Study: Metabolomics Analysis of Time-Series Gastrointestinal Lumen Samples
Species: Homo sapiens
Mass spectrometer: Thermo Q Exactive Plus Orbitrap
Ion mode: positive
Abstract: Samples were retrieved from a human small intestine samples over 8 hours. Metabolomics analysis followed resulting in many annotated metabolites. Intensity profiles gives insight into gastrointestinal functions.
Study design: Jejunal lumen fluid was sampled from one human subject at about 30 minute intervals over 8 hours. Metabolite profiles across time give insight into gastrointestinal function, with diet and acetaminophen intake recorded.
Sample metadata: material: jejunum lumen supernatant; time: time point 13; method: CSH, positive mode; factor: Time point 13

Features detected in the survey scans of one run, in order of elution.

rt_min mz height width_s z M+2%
1.94 286.3117 1.2e5 3 - -
1.95 135.1021 6.6e5 3 - -
1.95 424.3651 3.6e5 3 1 -
1.95 380.3389 2.6e5 3 1 -
1.96 342.3382 5.7e5 3 1 -
1.96 336.3275 2.4e5 5 - -
1.96 278.8944 2.2e5 20 - -
1.96 336.3124 1.6e5 3 - -
1.96 275.2593 1.6e5 3 - -
1.96 376.3203 1.2e5 3 - -
1.96 139.1236 4.8e5 5 - -
1.96 530.3501 2.3e5 3 1 -
1.98 135.1021 6.1e5 4 - -
1.99 462.3812 1.7e5 2 - -
1.99 389.2680 1.6e5 4 - -
1.99 439.3047 1.2e5 3 - -
2.01 415.3911 3.0e5 5 1 -
2.02 214.1445 2.8e5 2 - -
2.03 214.1130 1.5e5 8 - -
2.03 214.0644 1.2e5 2 - -
2.03 541.3371 7.0e5 3 1 -
2.03 139.1235 5.2e5 3 - -
2.03 214.1096 1.9e5 22 - -
2.03 564.4131 1.3e5 3 - -
2.04 536.3816 7.8e5 3 1 8
2.04 214.1491 5.3e5 3 1 -
2.04 357.3014 3.0e5 4 1 -
2.04 334.3328 1.5e5 10 - -
2.06 306.3016 1.2e5 12 - -
2.07 352.3225 2.8e5 4 1 -
2.07 141.1392 1.4e5 34 - -
2.08 139.1235 5.6e5 16 - -
2.08 214.0304 4.3e5 7 - -
2.08 397.3806 1.4e5 4 - -
2.09 360.3640 1.5e5 3 1 -
2.09 416.3749 2.3e5 3 1 -
2.09 403.3544 1.4e5 3 - -
2.09 424.8983 1.2e5 8 - -
2.11 214.1447 3.7e5 6 1 -
2.12 377.2678 4.2e5 3 1 -
